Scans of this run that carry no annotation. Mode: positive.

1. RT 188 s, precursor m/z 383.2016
72.0836, 4
85.0297, 4
99.0478, 4
109.0265, 4
109.0660, 4
119.0816, 4
156.1381, 73
157.1155, 4
157.1445, 9
159.1154, 6
183.1496, 100
184.1523, 13
187.0704, 4
203.0797, 4
205.0796, 6
205.1271, 11
311.1343, 4
333.1712, 4
365.1969, 7
381.1924, 8
381.2123, 5
383.2000, 7

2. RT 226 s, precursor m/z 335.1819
112.0826, 10
113.0197, 10
119.0830, 7
125.0629, 9
125.0952, 9
134.1095, 7
139.1130, 10
146.9952, 8
150.1020, 8
153.0564, 8
159.0817, 8
167.0773, 6
181.0502, 7
194.0947, 9
207.1757, 7
215.0865, 8
223.0444, 7
275.0893, 5
333.1282, 10
335.1838, 100

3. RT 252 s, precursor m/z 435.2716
91.0563, 10
129.0776, 11
133.0651, 10
147.0458, 17
151.1112, 10
167.0680, 21
179.1085, 10
180.0772, 14
208.0727, 10
240.0690, 13
253.1321, 10
277.1313, 14
280.0642, 9
373.2045, 12
377.2271, 20
378.2314, 10
399.2026, 11
415.2349, 11
417.2574, 16
433.2252, 33
433.2553, 44
435.2702, 100

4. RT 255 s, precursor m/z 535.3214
95.0479, 11
135.1058, 13
153.0587, 12
177.1257, 13
181.0566, 14
195.1029, 13
226.1100, 13
251.1097, 13
276.1182, 16
283.1039, 11
309.1666, 13
327.1333, 11
335.1581, 15
335.1848, 12
353.1920, 13
419.2417, 15
421.2608, 11
477.2442, 13
477.2850, 13
517.3156, 17
533.3104, 35
535.3218, 100

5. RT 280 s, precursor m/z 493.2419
109.0663, 11
133.1020, 11
151.1162, 9
152.0750, 10
152.1118, 9
171.1190, 9
175.1121, 13
178.0973, 9
189.1221, 11
235.1272, 9
243.1399, 11
246.1394, 14
249.1089, 90
250.1133, 17
267.1167, 12
276.1689, 14
301.1544, 10
305.1348, 44
403.1638, 9
407.1562, 14
491.2574, 16
493.2393, 100

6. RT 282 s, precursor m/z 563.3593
109.0647, 17
133.0651, 10
171.1201, 11
250.0789, 12
250.1514, 11
262.1698, 11
263.1574, 10
279.1525, 14
281.1852, 10
297.1025, 12
308.1498, 10
319.1852, 14
330.1831, 12
345.2095, 11
371.2374, 10
383.2563, 10
391.1939, 12
411.2711, 10
447.1927, 12
465.3021, 12
561.3401, 33
563.3596, 100

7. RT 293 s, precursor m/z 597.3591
111.0804, 7
151.0747, 6
167.1088, 8
183.1005, 7
185.0699, 6
193.1277, 8
198.1329, 8
227.1238, 9
281.1421, 7
299.1454, 7
301.1671, 7
335.1341, 8
353.1947, 7
379.2127, 7
409.2220, 12
421.2193, 8
436.2237, 7
479.2664, 7
523.3304, 7
594.3560, 8
595.3457, 16
597.3596, 100

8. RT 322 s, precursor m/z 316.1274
81.0676, 2
86.9014, 3
87.0462, 2
95.0849, 4
97.1015, 2
105.0339, 76
105.0558, 2
106.0368, 4
145.0940, 2
149.0207, 2
149.0595, 100
149.0930, 2
150.0627, 16
155.0635, 2
157.1144, 2
166.0948, 3
215.0720, 2
236.1604, 2
269.2672, 4

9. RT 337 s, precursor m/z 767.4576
125.0951, 6
161.1024, 7
184.0703, 13
227.1302, 12
263.1404, 6
291.1973, 7
333.2071, 8
337.2077, 6
351.2034, 8
365.1921, 6
369.2258, 7
381.0862, 7
425.3323, 7
437.2146, 10
438.2239, 7
451.3040, 7
511.3523, 14
512.2679, 6
579.3448, 17
580.3500, 8
765.4223, 13
767.4558, 100

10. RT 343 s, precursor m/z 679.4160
97.1015, 5
121.1024, 6
163.1133, 6
175.1187, 5
184.0709, 7
190.1367, 5
201.1239, 7
213.1082, 5
220.1454, 4
227.1232, 8
249.1032, 6
251.1291, 5
277.1410, 5
279.1569, 5
306.1818, 5
331.2339, 5
375.2176, 6
473.0258, 5
491.3130, 7
677.3520, 11
677.3973, 6
679.4174, 100

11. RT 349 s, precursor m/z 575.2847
95.0820, 6
105.0708, 9
107.0849, 8
119.0840, 6
125.0992, 7
136.8545, 6
165.0860, 6
171.1034, 8
177.1311, 6
191.0547, 6
191.1373, 8
201.1443, 6
217.1349, 6
227.1274, 6
241.2089, 6
361.1958, 6
370.2328, 6
375.2116, 6
455.3338, 6
573.3093, 8
573.3989, 7
575.2838, 100

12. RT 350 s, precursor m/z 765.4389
113.0577, 11
135.1163, 13
171.1032, 10
172.1059, 15
177.0860, 10
194.0862, 10
227.1266, 20
288.1266, 13
290.1638, 10
305.1764, 12
337.1638, 10
351.2048, 11
354.1979, 11
360.2162, 14
399.1827, 14
437.2170, 10
447.2096, 12
520.3313, 11
577.3351, 12
675.3398, 16
763.4200, 21
765.4377, 100

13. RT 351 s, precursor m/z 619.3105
107.0891, 4
109.1011, 4
121.0655, 4
125.0953, 5
161.1002, 4
185.0254, 4
189.1120, 6
203.1331, 4
227.1260, 10
245.1437, 3
393.9688, 7
397.2150, 5
455.9838, 3
457.9860, 4
477.9825, 4
499.3597, 8
539.3575, 3
540.0119, 9
558.0092, 4
616.3677, 3
617.3654, 4
619.3100, 100

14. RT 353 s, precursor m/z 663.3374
97.0642, 4
123.1185, 4
133.0856, 4
137.1297, 6
167.1076, 5
191.1429, 5
201.1245, 4
223.1358, 4
227.1287, 7
228.1266, 6
301.1516, 5
337.2217, 4
359.2194, 5
365.1279, 8
366.1350, 6
395.1825, 5
543.3823, 7
561.3973, 5
563.3961, 4
661.3483, 8
661.3876, 8
663.3356, 100

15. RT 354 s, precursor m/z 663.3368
109.0995, 6
119.0840, 6
124.0349, 6
135.1161, 6
139.0344, 6
151.1088, 7
163.1444, 8
184.0715, 11
187.1197, 8
189.1112, 8
227.1256, 12
241.1609, 6
413.3312, 7
423.2839, 7
423.3141, 7
451.2279, 7
491.2940, 6
543.3814, 16
545.4203, 6
661.3457, 8
661.3854, 14
663.3370, 100

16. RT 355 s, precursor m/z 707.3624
81.0729, 10
109.0683, 11
117.0703, 10
135.0828, 9
163.0775, 10
184.0725, 19
205.1141, 11
213.1272, 9
223.1297, 11
301.1876, 11
377.2667, 10
383.1983, 9
395.1992, 13
395.2325, 10
459.2321, 10
485.3287, 9
519.3060, 9
587.4116, 18
704.3890, 15
705.3779, 15
705.4302, 16
707.3625, 100

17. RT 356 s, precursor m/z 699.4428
118.0758, 6
119.0885, 5
133.0840, 9
148.9855, 6
157.0899, 5
177.1113, 9
211.0897, 7
227.1261, 5
237.1471, 5
246.1427, 6
271.1716, 6
339.1638, 6
359.0272, 5
373.2295, 6
416.2723, 5
425.2155, 6
511.3054, 5
605.4263, 43
606.4304, 7
697.3358, 8
697.4301, 8
699.4443, 100

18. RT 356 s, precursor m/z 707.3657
139.1145, 13
152.1094, 13
184.0745, 25
189.1133, 13
201.1316, 15
227.1250, 10
229.1585, 16
231.1380, 12
234.1542, 10
269.1911, 10
317.2234, 9
371.2226, 15
395.2422, 13
399.2217, 10
408.3025, 10
437.1887, 12
449.3142, 11
503.3295, 10
529.3425, 12
704.4135, 11
705.4347, 17
707.3623, 100

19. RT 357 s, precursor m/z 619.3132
105.0689, 4
119.0863, 8
123.0788, 6
144.1099, 5
153.0909, 6
190.1163, 5
207.1329, 6
227.1080, 7
227.1317, 13
303.9661, 4
319.2284, 5
385.2930, 4
393.9651, 6
400.2367, 4
477.9919, 15
494.0086, 5
499.3618, 8
503.2787, 5
540.0076, 20
558.0189, 6
616.3469, 5
619.3108, 100

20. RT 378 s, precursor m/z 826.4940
140.0718, 4
171.1008, 10
172.1067, 6
189.1160, 20
190.1138, 7
192.1848, 4
193.1717, 4
227.1281, 76
228.1262, 12
229.1370, 4
239.2352, 6
245.1386, 100
246.1428, 17
247.1451, 7
313.2730, 77
314.2770, 12
315.2850, 5
438.4009, 5
483.3664, 31
484.3693, 16
567.3698, 5
824.5489, 6

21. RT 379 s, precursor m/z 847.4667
201.0821, 3
227.1302, 6
228.1298, 4
236.0224, 3
239.1441, 3
245.1384, 4
246.1460, 5
281.1283, 3
313.2749, 3
314.2719, 4
393.1932, 3
429.1703, 4
471.2421, 3
483.3461, 3
507.2857, 3
591.2216, 6
592.2335, 6
657.2406, 3
660.3687, 3
685.4249, 5
845.4196, 3
847.4667, 100

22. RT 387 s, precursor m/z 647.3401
97.1001, 6
99.0399, 6
133.0994, 6
135.0803, 6
151.1146, 6
187.1141, 6
209.1407, 6
211.1054, 6
227.1283, 7
239.1379, 6
243.2078, 7
259.2115, 6
279.1749, 6
291.2344, 7
337.2063, 6
435.3159, 6
459.2777, 7
469.3633, 7
527.3884, 17
645.3397, 8
645.3976, 11
647.3403, 100

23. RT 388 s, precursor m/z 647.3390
97.1013, 6
98.0061, 6
99.0775, 6
121.1003, 6
149.1322, 12
167.1030, 8
197.0948, 7
245.1386, 7
259.0607, 6
261.1921, 6
291.1629, 13
306.2890, 6
333.1706, 6
349.2801, 6
379.2142, 8
463.2567, 6
471.7520, 7
527.3909, 9
598.2457, 6
609.4265, 10
645.4028, 6
647.3414, 100

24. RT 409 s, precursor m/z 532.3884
119.0841, 10
127.1078, 12
137.0854, 10
139.1144, 10
189.1570, 9
203.1794, 10
210.1183, 10
213.1197, 11
219.1831, 10
235.1343, 12
261.0556, 11
283.2622, 9
311.2930, 15
317.0011, 11
341.3087, 16
371.2032, 10
410.2857, 10
482.3047, 13
510.6964, 11
513.2784, 19
529.2845, 27
532.3890, 100

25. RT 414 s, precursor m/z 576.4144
85.0640, 21
98.1285, 24
123.1142, 25
125.0996, 21
145.0992, 25
157.0986, 22
193.0834, 34
197.0803, 30
209.1138, 25
233.1130, 25
235.1424, 22
245.1219, 25
252.1293, 22
263.2546, 22
333.2115, 26
349.1790, 22
365.2647, 22
397.3486, 42
398.3448, 50
441.2289, 25
574.4221, 27
576.4133, 100

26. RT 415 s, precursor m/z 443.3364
109.0991, 2
119.0775, 2
135.1176, 2
139.1120, 2
161.0873, 2
163.1055, 2
163.9637, 2
165.1250, 2
171.0483, 3
176.9828, 2
187.1497, 2
215.1158, 2
219.1948, 3
227.1466, 2
229.1978, 2
269.2138, 3
315.1388, 2
317.0685, 2
342.2069, 2
344.1285, 3
410.2244, 2
443.3343, 100

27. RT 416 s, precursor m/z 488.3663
109.0662, 7
109.0974, 8
111.0803, 8
135.1141, 7
139.1167, 12
145.0916, 7
153.0952, 7
161.1324, 6
163.1538, 8
165.0919, 9
165.1184, 7
177.1100, 8
231.2019, 6
261.1424, 7
285.1857, 6
309.1926, 7
319.2082, 8
386.2040, 9
416.2881, 9
466.8392, 7
469.3438, 10
488.3629, 100

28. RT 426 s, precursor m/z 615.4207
76.0934, 6
95.0499, 7
110.1044, 7
137.1319, 7
143.0836, 7
162.1354, 7
184.1001, 7
191.1085, 9
194.0946, 7
206.1565, 8
209.1103, 7
214.1496, 7
226.1452, 7
234.1174, 7
258.1836, 10
279.0821, 7
311.2903, 10
320.0469, 7
361.2072, 7
508.3273, 7
613.4092, 10
615.4218, 100

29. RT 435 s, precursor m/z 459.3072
145.1009, 5
165.0900, 6
171.0796, 5
171.1187, 6
176.1490, 5
191.1799, 5
195.1123, 5
205.1681, 5
227.1223, 5
283.1754, 5
285.1801, 5
287.2043, 5
297.1675, 5
303.2194, 6
305.2688, 5
321.2483, 5
324.2714, 7
427.3061, 5
441.3399, 5
456.1223, 5
457.3490, 100
459.3064, 29

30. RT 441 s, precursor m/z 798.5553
99.0418, 5
125.0237, 6
153.0905, 6
155.0717, 5
184.0771, 9
224.0951, 6
235.1185, 6
261.1282, 5
283.2628, 100
283.3038, 5
284.2672, 24
305.1602, 6
311.2929, 21
312.2965, 5
343.1924, 6
415.3006, 5
431.2870, 5
443.2373, 5
493.3656, 5
766.9615, 7
781.5184, 5
796.5016, 10

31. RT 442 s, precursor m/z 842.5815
133.0879, 9
136.0704, 9
153.0955, 9
174.1354, 8
177.1109, 10
180.1171, 10
195.1222, 9
241.1591, 11
283.2619, 100
284.2701, 15
330.2152, 9
437.2130, 9
454.2356, 8
495.3359, 8
502.3144, 9
546.2563, 9
549.3425, 10
617.4225, 9
630.4537, 9
794.4182, 10
839.4967, 9
839.5659, 14

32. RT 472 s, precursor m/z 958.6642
89.0594, 7
97.1013, 4
103.0373, 4
107.0848, 4
111.0436, 5
133.0871, 7
155.0690, 7
177.1336, 5
195.0938, 4
197.0800, 6
223.1313, 4
311.2943, 100
312.2979, 27
313.3034, 9
349.2380, 5
474.1603, 5
505.3340, 5
521.3444, 4
675.4327, 4
827.4793, 5
955.6104, 7
958.6672, 12

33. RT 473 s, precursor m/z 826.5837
81.0746, 7
111.1200, 7
121.1003, 9
123.0785, 10
137.0548, 6
184.0743, 10
189.1134, 8
217.1032, 7
273.2276, 7
287.1604, 6
311.2940, 100
312.2988, 25
417.3528, 11
420.2488, 8
485.2868, 7
679.3976, 7
801.9634, 7
810.5612, 7
822.5956, 8
823.5004, 12
823.5656, 8
826.5875, 10

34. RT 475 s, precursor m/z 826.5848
109.1058, 4
113.0584, 4
133.0839, 18
135.0827, 4
137.1085, 4
147.1134, 4
167.1047, 4
171.1005, 5
209.1132, 4
211.0950, 4
222.1232, 4
233.1583, 4
235.1299, 5
239.1472, 6
287.1549, 6
291.2039, 5
303.1570, 4
311.2945, 100
312.2974, 20
347.1459, 4
823.5350, 6
826.5777, 4

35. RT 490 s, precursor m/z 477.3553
111.0825, 7
139.0698, 7
144.0979, 8
155.0735, 7
179.1167, 9
190.0214, 7
207.1017, 8
209.1523, 7
219.1007, 13
222.1207, 9
244.7917, 7
349.2871, 8
440.1753, 8
459.3956, 7
474.3955, 7
477.3543, 100

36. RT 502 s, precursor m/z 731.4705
109.0633, 6
111.0655, 4
133.0903, 5
147.1164, 5
181.1221, 5
227.1305, 9
229.1256, 4
231.0982, 5
239.1432, 6
249.1116, 23
250.1146, 7
267.0970, 5
267.1609, 6
345.2418, 5
385.2336, 5
401.2365, 7
475.2273, 13
483.3628, 4
543.3660, 14
561.4199, 6
729.4786, 18
731.4695, 100

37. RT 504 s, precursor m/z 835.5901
93.0684, 5
99.0362, 5
109.0621, 5
147.1161, 5
181.0810, 5
227.1287, 15
277.2158, 6
291.1922, 7
349.1994, 5
351.2251, 5
353.2279, 6
354.2358, 5
368.4307, 6
467.3771, 5
505.3505, 7
517.3971, 5
579.3550, 11
647.4838, 6
832.5347, 7
833.4645, 5
833.5652, 20
835.5895, 100

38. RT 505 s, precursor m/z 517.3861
61.9214, 3
95.0461, 5
109.0918, 3
119.0819, 3
123.0434, 3
132.0907, 3
145.0917, 3
158.1062, 3
166.0487, 3
216.9159, 3
231.0865, 3
233.1162, 5
235.1314, 5
261.1467, 100
262.1486, 15
262.2701, 3
275.0549, 3
323.1793, 3
486.3896, 3
515.3155, 3
515.3673, 5
517.3817, 34

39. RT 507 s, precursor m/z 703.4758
121.1027, 12
123.0448, 14
125.0974, 16
133.0997, 17
153.0933, 14
175.0977, 14
189.1117, 15
213.1122, 20
227.1266, 31
249.1091, 59
267.1266, 15
313.2723, 12
359.2193, 11
383.2072, 33
401.2220, 18
447.2357, 35
505.3439, 15
511.3926, 17
543.3744, 15
700.4201, 12
701.4974, 39
703.4738, 100

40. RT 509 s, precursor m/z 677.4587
125.0970, 8
193.0881, 5
195.0967, 7
211.0945, 9
221.0824, 5
225.1073, 5
227.1272, 9
239.0913, 6
261.1480, 7
293.1714, 5
318.1808, 5
355.2086, 5
395.2101, 5
421.2198, 15
422.2266, 6
467.3735, 6
489.3544, 11
505.3488, 19
551.3265, 5
674.4682, 6
675.4630, 11
677.4603, 100

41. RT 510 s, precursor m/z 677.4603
98.9330, 10
109.0970, 12
193.0895, 19
213.1106, 14
227.1275, 14
228.1332, 10
239.0914, 26
245.1351, 10
251.1265, 12
275.1933, 9
293.1734, 10
305.1698, 10
317.1845, 10
391.2491, 11
395.2053, 10
418.2326, 18
421.2234, 15
489.3551, 19
495.2639, 22
674.4682, 26
675.4720, 52
677.4578, 100

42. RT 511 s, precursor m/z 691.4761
125.0938, 4
209.1158, 11
211.0964, 7
227.1286, 10
228.1324, 5
233.0712, 7
265.1398, 4
293.1378, 4
335.1887, 4
349.1641, 4
361.2343, 5
363.2420, 4
407.2390, 5
419.2420, 6
435.2351, 8
489.3483, 4
503.2533, 4
503.3691, 15
505.3520, 9
688.5142, 7
689.4622, 25
691.4747, 100

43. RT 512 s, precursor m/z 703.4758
135.0829, 12
167.0535, 19
189.1168, 13
223.0622, 19
224.0681, 15
227.1257, 30
263.1260, 14
273.1524, 14
283.1141, 12
285.0120, 15
299.0633, 12
333.1683, 13
355.0700, 24
356.0660, 16
357.0761, 16
359.0240, 16
360.0328, 13
417.2303, 42
419.2418, 20
511.3969, 15
701.4741, 50
703.4833, 100

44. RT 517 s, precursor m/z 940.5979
89.0587, 8
95.0460, 7
107.0890, 8
123.0786, 7
149.0715, 7
155.0807, 8
227.1194, 10
235.1312, 11
277.1371, 11
317.1710, 10
340.4039, 8
344.1989, 7
391.2371, 7
413.2136, 7
421.3168, 10
427.2029, 8
433.3021, 8
515.3533, 12
528.3018, 8
582.2325, 9
637.2931, 10
940.5981, 100

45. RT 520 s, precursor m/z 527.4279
79.0506, 5
81.0660, 5
99.0454, 5
109.1022, 9
119.0801, 5
127.0787, 5
146.1178, 7
151.0820, 5
152.1217, 5
153.0540, 5
167.1066, 5
175.1106, 8
193.1175, 8
195.1477, 6
209.1267, 5
225.1175, 5
264.1246, 5
275.1655, 12
449.3605, 6
468.2605, 5
525.2879, 7
527.4274, 100

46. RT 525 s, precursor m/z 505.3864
133.0791, 4
153.0936, 2
191.0742, 3
193.0847, 3
195.1091, 3
204.1124, 3
235.0906, 4
249.1071, 3
251.1759, 3
252.8741, 3
269.1355, 3
289.1380, 3
363.8048, 3
417.3455, 4
458.3002, 2
503.2852, 5
503.3740, 4
503.3975, 7
505.3871, 100

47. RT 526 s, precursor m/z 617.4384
133.1069, 3
147.0806, 3
265.1036, 3
267.1557, 3
295.1800, 4
331.1494, 9
332.1555, 3
333.1678, 28
334.1726, 7
335.1768, 3
345.2069, 3
358.2041, 3
361.1915, 5
361.2398, 3
383.3619, 3
393.3522, 3
411.3588, 5
412.3610, 4
455.3319, 4
615.4229, 15
615.5961, 3
617.4376, 100

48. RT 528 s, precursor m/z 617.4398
125.0573, 2
125.0919, 2
135.1152, 2
181.0865, 3
197.1166, 2
207.1098, 2
307.1857, 2
317.1743, 2
331.1508, 4
331.1884, 3
332.1548, 2
333.1691, 13
334.1664, 3
335.1789, 4
359.2169, 2
361.2414, 2
394.3625, 2
409.3475, 3
411.3597, 2
539.9999, 2
615.4278, 5
617.4371, 100

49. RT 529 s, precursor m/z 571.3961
109.0650, 12
111.0817, 9
135.1200, 8
151.1141, 9
165.0878, 11
167.1069, 8
177.1172, 8
182.0981, 11
195.1395, 7
201.0847, 11
217.1210, 15
261.1453, 27
283.1593, 7
317.1746, 14
319.1886, 30
411.3625, 15
415.3187, 100
416.3197, 16
438.2602, 7
457.3331, 12
569.4236, 9
569.4537, 9

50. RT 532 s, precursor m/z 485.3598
89.0585, 7
107.0888, 7
109.0618, 11
109.1000, 8
111.0842, 10
123.0364, 7
127.0783, 6
146.0330, 8
181.0858, 9
196.0439, 7
201.0874, 100
202.0915, 24
203.1036, 5
209.0751, 7
230.1543, 7
233.1337, 7
279.1180, 6
353.2095, 5
396.1724, 6
483.2719, 6
483.5279, 12
485.3580, 78

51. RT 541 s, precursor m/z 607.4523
139.0742, 9
163.1485, 7
173.0990, 8
174.0986, 7
175.1328, 16
191.1123, 8
197.0730, 10
199.0080, 7
207.0972, 7
213.1647, 10
234.0226, 7
307.1880, 17
318.1796, 7
329.2093, 8
387.2423, 8
396.3700, 7
408.2611, 7
411.3476, 8
487.3287, 10
604.4618, 8
605.4387, 35
607.4494, 100

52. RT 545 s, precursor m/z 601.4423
163.1469, 3
315.1582, 5
317.1714, 95
318.1751, 17
319.1865, 23
320.1897, 4
347.2182, 3
411.3618, 100
412.3648, 29
413.3661, 7
599.4285, 3
601.4421, 27

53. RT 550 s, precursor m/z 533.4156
112.0833, 5
119.0835, 5
121.1038, 9
135.0776, 5
155.0977, 5
177.0722, 5
179.0892, 6
181.1257, 6
193.1130, 5
201.1629, 6
213.9277, 5
233.1485, 5
246.1571, 6
260.1382, 5
271.1439, 6
281.2965, 9
282.2782, 7
397.4207, 6
406.2468, 5
514.4092, 5
531.4682, 9
533.4145, 100

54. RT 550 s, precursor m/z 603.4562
109.0987, 7
221.1145, 8
231.2156, 7
291.1530, 7
305.1713, 7
317.1742, 14
318.1761, 6
319.1868, 100
320.1888, 18
345.1982, 7
346.2047, 8
349.1998, 9
395.3669, 6
405.2479, 6
444.3429, 13
445.3482, 7
486.3599, 11
549.4784, 7
600.4279, 6
600.4743, 7
601.4363, 10
603.4562, 33

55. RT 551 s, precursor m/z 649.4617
139.0738, 13
145.1000, 11
171.0974, 13
183.1036, 12
193.1227, 9
207.0992, 13
211.0950, 43
213.0731, 10
225.1105, 10
233.0747, 10
234.0799, 12
307.1497, 10
333.1597, 13
334.1748, 15
362.2153, 9
363.2140, 10
445.2939, 10
535.3126, 14
537.3541, 9
646.4675, 26
647.4763, 56
649.4693, 100

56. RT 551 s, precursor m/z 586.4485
105.0620, 5
123.0805, 9
133.0978, 5
149.0947, 7
151.1125, 8
163.1154, 5
167.1058, 6
169.0951, 5
209.1137, 7
233.1145, 5
237.1511, 6
275.1282, 5
277.1369, 6
301.1765, 100
302.1809, 20
305.1701, 58
306.1741, 7
311.2540, 5
329.2052, 13
331.2199, 8
333.2060, 7
586.4535, 12

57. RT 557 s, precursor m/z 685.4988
149.0974, 8
151.1127, 5
165.0874, 6
249.1131, 7
271.1774, 5
309.1606, 6
344.2281, 7
361.2294, 6
375.1813, 6
375.2159, 6
377.2307, 7
381.1842, 7
399.2146, 17
400.2144, 11
401.2309, 100
402.2312, 19
403.2409, 16
427.2468, 11
429.2534, 9
431.2778, 6
683.4874, 19
685.4999, 66

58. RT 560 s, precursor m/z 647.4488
99.1091, 9
123.0805, 10
131.0851, 10
145.0983, 14
175.1326, 10
189.1130, 11
225.0742, 9
237.1154, 11
255.1605, 12
291.2203, 10
323.7152, 9
335.1770, 11
361.2369, 22
362.1996, 10
391.2026, 21
409.2711, 10
529.4122, 11
644.1738, 10
644.4495, 19
644.5019, 11
645.4642, 80
647.4528, 100

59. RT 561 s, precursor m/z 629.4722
203.1282, 4
237.1130, 5
281.1390, 4
307.2632, 5
313.2710, 13
315.1561, 24
317.1726, 100
318.1759, 28
319.1828, 9
323.2617, 9
329.1732, 4
343.1886, 10
345.2065, 17
347.2183, 14
359.2305, 6
417.2541, 4
575.4990, 4
576.4974, 4
626.4988, 10
627.2899, 4
627.4616, 19
629.4720, 32

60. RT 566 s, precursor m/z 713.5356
109.0998, 15
124.0868, 24
151.1082, 15
183.1013, 15
317.1712, 12
317.2076, 20
383.2130, 11
399.2181, 20
401.2322, 61
402.2324, 23
403.2466, 23
411.2056, 12
411.3792, 12
427.2433, 24
429.2629, 100
430.2640, 21
431.2775, 16
457.3640, 11
459.3029, 17
645.4492, 12
711.5203, 39
713.5363, 62

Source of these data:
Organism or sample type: Homo sapiens
Instrument: maXis
Preparation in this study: Skin sampled with 50% ethanol-soaked cotton swabs, extracted with 100% methanol, internal standards sulfamethizole and sulfachloropyridazine; reverse-phase C18 LC-MS, ESI positive, maXis Impact HD.
Side: Right
Clinical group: transplant recipients, chronic illness
Treatment: immunosuppressant therapy after organ transplant
Time: lab visit
Material: hand skin swab
Extract: methanol 100%
Method: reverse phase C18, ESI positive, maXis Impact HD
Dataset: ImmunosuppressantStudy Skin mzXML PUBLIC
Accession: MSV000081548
